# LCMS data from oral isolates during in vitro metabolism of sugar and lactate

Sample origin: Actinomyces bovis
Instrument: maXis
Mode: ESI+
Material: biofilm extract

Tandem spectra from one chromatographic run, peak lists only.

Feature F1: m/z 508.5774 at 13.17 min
strong (>30%): 508.578
medium (5-30%): 135.001 184.883 212.943 226.955 256.300 257.305 262.951 268.026 268.297 270.312 282.283 283.274 287.962 312.324 381.334 384.320 442.322 445.248 464.960 465.329
weak (<5%): 175.027 216.929 304.975 313.338 486.946 492.572 506.353

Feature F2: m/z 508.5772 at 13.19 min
strong (>30%): 508.579
medium (5-30%): 170.970 200.948 218.918 226.946 244.987 269.158 271.321 284.296 306.889 314.996 336.937 414.026 466.364 468.305 469.326 470.314 505.382
weak (<5%): 135.003 253.162 256.262 256.301 270.315 421.310 492.548 504.188 505.346 506.967

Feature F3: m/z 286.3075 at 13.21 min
strong (>30%): 286.309
medium (5-30%): 216.112 220.931 271.127 284.294

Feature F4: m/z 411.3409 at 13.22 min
strong (>30%): 411.343
medium (5-30%): 129.989 161.128 190.997 202.010 214.261 250.254 264.263 265.238 303.212 320.933 322.157 343.917 351.824 371.280 371.764 395.330 408.939 409.306 409.333
weak (<5%): 217.020

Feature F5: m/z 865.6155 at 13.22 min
strong (>30%): 865.621
medium (5-30%): 135.004 146.977 149.137 150.978 184.075 218.135 226.953 252.893 270.996 273.173 378.916 382.317 393.816 431.895 478.333 493.392 542.492 586.437 601.424 666.473 679.631 727.561 740.764 798.562 802.594 863.583 863.700

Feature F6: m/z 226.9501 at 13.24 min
strong (>30%): 109.095 111.113 112.118 114.127 115.958 139.153 158.965 161.963 166.156 167.153 168.086 183.091 184.986 185.167 197.102 210.118 211.114 212.125 225.151

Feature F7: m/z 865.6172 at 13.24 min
strong (>30%): 865.622
medium (5-30%): 135.004 158.963 270.978 317.009 359.219 360.332 368.910 385.206 388.852 475.314 477.329 479.338 527.324 543.499 566.886 571.520 575.213 608.888 627.575 669.912 725.558 726.553 731.816 761.836 794.771 807.021 863.554

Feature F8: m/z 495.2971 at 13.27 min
strong (>30%): 495.299
weak (<5%): 157.081 158.964 177.079 184.132 188.025 223.170 226.955 269.299 270.314 298.338 319.306 360.322 361.323 379.246 384.457 395.223 413.268 432.338 433.340 453.346 480.145 480.276 485.213 491.524 492.555 493.255 493.325

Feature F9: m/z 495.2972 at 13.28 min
strong (>30%): 495.299
medium (5-30%): 158.959 270.316 360.327 361.324
weak (<5%): 102.952 184.883 219.136 226.952 256.269 257.149 259.164 294.187 294.933 321.818 323.316 357.920 362.926 365.874 435.289 442.318 451.372 451.465 456.300 474.974 477.263 492.380 492.532

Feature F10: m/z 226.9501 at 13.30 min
strong (>30%): 90.974 116.974 142.156 143.953 145.949 158.957 161.973 166.159 170.092 184.205 211.115 225.146

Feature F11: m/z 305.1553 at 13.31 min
strong (>30%): 305.157
medium (5-30%): 185.881 212.233 231.082 263.892 278.183 287.126 289.163 303.226
weak (<5%): 253.296 302.215

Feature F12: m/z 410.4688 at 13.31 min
strong (>30%): 410.471
medium (5-30%): 107.084 124.994 135.006 139.140 177.127 184.075 186.225 225.161 264.262 323.191 344.871 377.253
weak (<5%): 158.963 212.235 214.252 218.909 232.221 247.946 249.993 291.167 301.137 345.351 366.976 369.370 386.000 401.923 408.481

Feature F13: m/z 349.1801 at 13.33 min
strong (>30%): 349.183
medium (5-30%): 150.133 184.067 236.924 258.146 264.076 264.260 347.162 347.196

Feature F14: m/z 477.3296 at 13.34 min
strong (>30%): 270.976 433.307 475.324 477.335
medium (5-30%): 107.968 110.102 138.010 182.053 186.905 202.996 226.941 226.962 248.200 256.307 295.147 339.969 341.225 344.919 407.862 410.870 419.299 437.306 437.343 460.321 462.291 474.316 474.409 475.504

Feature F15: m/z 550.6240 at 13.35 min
strong (>30%): 550.627
medium (5-30%): 416.865
weak (<5%): 135.003 158.963 191.036 213.021 213.100 243.233 282.317 287.143 296.341 298.342 299.349 311.298 313.204 345.928 357.013 412.844 413.343 426.921 443.302 463.365 465.261 481.352 509.300 528.366 547.404 548.566

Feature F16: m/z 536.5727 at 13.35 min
strong (>30%): 536.574
medium (5-30%): 113.132 184.888 200.947 226.951 264.269 265.965 270.970 271.983 284.291 285.293 324.831 340.357 480.363 493.330 495.289 497.359 510.896 513.342
weak (<5%): 135.001 270.311 284.337 381.298 384.215 398.908 469.067 495.390 496.288

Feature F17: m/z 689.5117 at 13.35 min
strong (>30%): 689.520
medium (5-30%): 121.108 150.131 151.135 200.955 249.984 258.917 270.973 299.264 352.350 362.938 368.322 414.844 420.880 441.218 457.170 479.343 488.893 526.091 546.493 549.482 551.487 611.909 687.791
weak (<5%): 190.923 553.860 624.756 686.432

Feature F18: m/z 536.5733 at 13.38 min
strong (>30%): 536.573
medium (5-30%): 130.127 182.171 226.952 282.281 312.961 475.315 534.589
weak (<5%): 134.999 190.898 200.951 216.926 264.273 267.287 282.317 284.296 285.300 287.963 336.922 401.934 411.337 492.553 493.348 495.321 516.281 519.320 533.377 534.454

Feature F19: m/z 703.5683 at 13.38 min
strong (>30%): 184.073 703.573
medium (5-30%): 125.000 135.006 159.968 166.060 173.079 226.957 266.962 301.005 308.296 325.233 343.253 362.919 372.958 395.912 430.916 498.904 502.501 560.497 561.523 563.538 564.519 566.881 568.769 653.402 657.488 700.562

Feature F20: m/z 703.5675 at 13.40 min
strong (>30%): 184.073 703.571
medium (5-30%): 123.941 134.980 148.121 158.963 185.075 212.171 217.078 218.918 226.955 280.258 309.286 336.931 343.261 373.201 377.306 422.328 430.923 479.130 565.125 566.872 566.911 598.402 613.377 700.452 700.568 701.682

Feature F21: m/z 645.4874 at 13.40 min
strong (>30%): 645.488
medium (5-30%): 109.104 150.130 158.961 159.968 174.086 217.111 222.136 226.952 244.971 285.271 299.161 317.796 337.266 343.242 357.203 359.217 366.830 473.076 503.354 511.932 533.935 577.455 600.395 604.322 610.291 643.437 643.526

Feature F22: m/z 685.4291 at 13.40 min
strong (>30%): 150.126 685.431
medium (5-30%): 134.999 151.125 204.084 218.918 226.952 231.130 278.903 280.891 286.964 297.239 327.920 336.922 396.899 400.922 448.269 463.880 464.909 480.900 532.892 545.503 547.872 549.858 625.513 647.018 683.435 683.637

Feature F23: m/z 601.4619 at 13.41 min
strong (>30%): 601.464
medium (5-30%): 134.999 158.960 190.915 200.950 226.946 252.283 257.906 270.975 315.003 315.179 327.819 335.131 363.063 372.920 398.916 400.894 403.852 404.909 430.911 462.873 532.896 536.951 559.571 561.478 598.614 599.361 599.453

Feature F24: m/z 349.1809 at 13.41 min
strong (>30%): 349.183
medium (5-30%): 150.128 150.983 164.146 184.080 189.126 226.956 281.011 347.199 347.251
weak (<5%): 347.166

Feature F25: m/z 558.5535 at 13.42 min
strong (>30%): 558.555
medium (5-30%): 135.001 158.960 186.103 210.927 216.911 216.932 226.950 233.095 270.132 270.976 294.938 314.841 336.929 338.700 352.888 353.906 354.888 419.919 421.899 423.933 430.915 442.356 501.382 516.983 537.293 555.374 556.613

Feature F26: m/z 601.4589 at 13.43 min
strong (>30%): 601.464
medium (5-30%): 132.988 135.004 136.113 150.132 192.916 244.977 270.983 272.982 283.261 285.214 309.296 309.976 329.240 331.175 430.914 464.887 464.918 512.454 519.198 521.745 530.203 559.557 560.548 571.363 599.236 599.409 599.472

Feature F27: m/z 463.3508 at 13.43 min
strong (>30%): 461.340 463.355
medium (5-30%): 90.976 129.987 135.001 140.106 164.133 191.182 200.951 226.949 240.278 242.281 243.938 266.965 269.874 330.885 331.019 361.263 377.279 404.352 416.878 425.335 443.805 459.373 460.325 460.367 460.401 461.236

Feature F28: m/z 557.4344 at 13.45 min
strong (>30%): 557.436
medium (5-30%): 135.006 159.970 172.116 216.917 226.951 227.877 228.966 244.987 270.973 271.196 284.296 284.908 292.217 311.291 311.927 338.136 353.912 354.895 365.311 374.197 421.897 451.379 470.871 519.383 520.341 554.421 555.528

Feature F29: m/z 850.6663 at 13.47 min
strong (>30%): 189.139 850.674
medium (5-30%): 107.967 146.989 158.081 177.044 186.105 191.115 200.956 243.938 259.933 270.983 299.012 310.926 410.470 418.814 485.321 489.976 652.878 668.622 709.834 721.472 723.408 753.815 787.834 846.046 846.601 848.550

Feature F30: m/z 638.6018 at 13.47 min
strong (>30%): 150.127 283.264 311.292 638.607
medium (5-30%): 135.000 151.132 174.950 200.954 226.961 243.938 252.267 284.269 287.143 309.275 312.305 325.190 333.879 340.199 340.361 352.122 369.886 373.200 387.887 514.930 596.461 601.492 618.619 623.404

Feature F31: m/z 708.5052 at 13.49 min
strong (>30%): 439.198 495.269 496.269 551.329 663.453 708.511
medium (5-30%): 158.980 175.125 184.075 185.073 216.916 219.171 243.938 260.193 363.176 365.315 420.884 420.923 440.217 552.341 575.195 582.872 607.375 611.644 664.458 665.461 684.668 706.593

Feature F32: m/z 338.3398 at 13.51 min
strong (>30%): 135.004 136.121 150.133 184.079 197.155 202.982 227.181 237.218 254.240 266.082 268.304 270.980 303.306 324.161 338.337

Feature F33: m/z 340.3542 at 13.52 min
strong (>30%): 340.357
medium (5-30%): 135.008 184.080 270.975 271.984 299.312 321.326 322.329 338.339
weak (<5%): 97.107 191.173 199.192 265.109 303.233

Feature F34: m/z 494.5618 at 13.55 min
strong (>30%): 494.564
medium (5-30%): 120.995 121.102 135.001 185.130 226.941 226.962 242.238 244.984 270.317 270.974 271.314 310.842 342.866 349.108 362.949 423.950 425.122 438.334 446.968 451.359 452.324 456.375 478.499 491.379 491.542 492.452 492.558

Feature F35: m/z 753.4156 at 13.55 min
strong (>30%): 685.436 686.436
medium (5-30%): 106.024 124.996 135.004 145.995 158.958 184.074 226.953 270.978 299.894 301.105 315.005 326.894 373.193 407.950 430.907 489.951 558.902 570.503 596.505 618.510 687.440 687.476 726.040 750.400 750.538 751.714

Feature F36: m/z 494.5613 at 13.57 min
strong (>30%): 494.564
medium (5-30%): 95.086 158.960 182.891 184.889 226.950 242.290 243.287 256.122 270.276 270.314 298.352 368.261 449.336 466.223 492.262 492.532
weak (<5%): 150.128 270.978 298.243 408.444 430.973 432.350 448.956 451.344 454.256 457.301 467.328

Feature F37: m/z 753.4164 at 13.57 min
strong (>30%): 685.433 686.440
medium (5-30%): 120.964 164.006 184.072 200.954 226.953 270.981 342.892 416.159 440.182 455.223 463.190 468.271 485.937 566.867 617.574 619.520 625.523 671.030 687.431 687.530 704.817 712.536 750.529 751.479 751.561 753.417

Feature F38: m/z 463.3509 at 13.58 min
strong (>30%): 463.354
medium (5-30%): 242.282 461.334
weak (<5%): 120.092 134.999 158.960 161.017 193.024 195.098 198.095 200.953 216.923 226.953 260.948 270.305 270.973 286.988 309.986 310.965 321.265 340.938 361.282 435.297 442.829 445.395 461.106 461.226 461.392

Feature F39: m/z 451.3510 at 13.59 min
strong (>30%): 451.354
medium (5-30%): 120.981 123.118 134.997 159.101 165.129 177.044 187.147 199.141 216.921 227.961 230.257 381.279 382.302 408.324 435.310 449.184 449.348
weak (<5%): 200.948 447.220

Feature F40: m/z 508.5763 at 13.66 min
strong (>30%): 508.582
medium (5-30%): 216.920 237.111 242.845 256.269 265.971 266.211 270.308 283.264 309.174 341.026 353.898 362.930 367.345 383.295 392.883 421.931 441.290 443.934 444.322 465.361 466.532 467.366 470.202 483.373 505.400 505.507 506.269

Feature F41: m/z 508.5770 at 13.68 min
strong (>30%): 508.576
medium (5-30%): 95.083 135.000 192.038 241.281 256.298 270.311 270.973 283.254 292.982 311.291 312.968 320.862 365.227 371.169 382.340 438.884 464.355 465.371 466.368 467.405 468.287 477.336 483.303 491.480 505.386 505.508 506.522

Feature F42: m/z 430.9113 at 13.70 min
strong (>30%): 226.952
medium (5-30%): 135.006 151.135 158.964 180.999 184.892 189.167 209.118 240.247 248.212 278.255 296.879 297.995 305.218 349.182 362.930 362.956 365.125 366.354 391.155 412.181 413.285 428.309 429.322

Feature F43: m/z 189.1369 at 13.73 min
strong (>30%): 134.095 149.120 189.138
medium (5-30%): 117.056 118.963 130.066 132.069 135.098 145.102 147.932 148.109 150.122 158.096 160.113 171.092 174.120 175.135 187.122

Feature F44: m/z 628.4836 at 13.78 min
strong (>30%): 150.127 560.500 561.501
medium (5-30%): 119.082 135.001 135.102 151.129 161.130 191.049 217.107 223.128 270.981 298.971 343.223 344.223 345.199 345.239 352.895 357.199 404.916 420.873 421.906 480.542 495.556 546.949 562.502 625.401 626.572

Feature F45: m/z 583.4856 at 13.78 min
strong (>30%): 583.487
medium (5-30%): 135.002 150.127 151.127 226.949 242.922 243.944 252.265 255.931 260.864 270.983 274.991 283.150 311.284 315.194 336.984 381.881 388.847 430.912 456.365 536.571 537.599 538.584 539.339 580.509 581.286 581.363 581.886

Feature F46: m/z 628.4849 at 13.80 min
strong (>30%): 150.127 560.502
medium (5-30%): 113.043 135.001 135.102 151.130 175.085 200.953 214.966 269.250 273.226 284.841 305.156 314.209 325.217 329.182 339.195 340.207 361.256 387.158 406.945 421.898 545.512 561.504 562.503 565.674 625.430 626.415

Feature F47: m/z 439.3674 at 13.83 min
strong (>30%): 107.972 132.986 135.004 145.104 150.126 202.991 211.147 216.920 218.921 229.192 243.218 271.219 279.213 315.148 328.981 371.177 385.828 395.319 395.814 419.328 419.360 421.356 423.365 437.239 437.339

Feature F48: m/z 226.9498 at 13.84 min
strong (>30%): 90.978 111.117 118.963 143.164 144.079 149.128 158.964 161.970 167.075 171.152 184.167 184.204 185.104 195.095 197.113 198.126 209.063 209.115 225.133

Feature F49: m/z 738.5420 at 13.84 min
strong (>30%): 738.549
medium (5-30%): 90.980 111.119 123.079 135.103 150.128 150.153 158.971 164.009 173.081 200.951 226.952 243.939 270.979 339.965 464.909 465.926 471.895 486.331 583.885 603.935 691.852 724.506 735.453 735.605 736.170 736.468 736.600

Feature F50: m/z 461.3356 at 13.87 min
strong (>30%): 461.339
medium (5-30%): 129.984 134.999 150.135 158.965 226.948 255.925 256.906 258.965 265.968 268.959 270.970 280.147 281.071 294.845 312.328 333.242 370.924 376.174 376.939 390.926 403.260 445.349 459.206 459.321 459.415 459.455

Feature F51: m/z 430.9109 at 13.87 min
strong (>30%): 226.952
medium (5-30%): 129.987 150.128 156.010 158.958 159.965 195.126 202.123 227.950 230.752 291.271 362.346 362.975 373.231 386.027 413.289 419.176 428.427 429.268 429.329 429.370
weak (<5%): 227.763 258.961 371.238
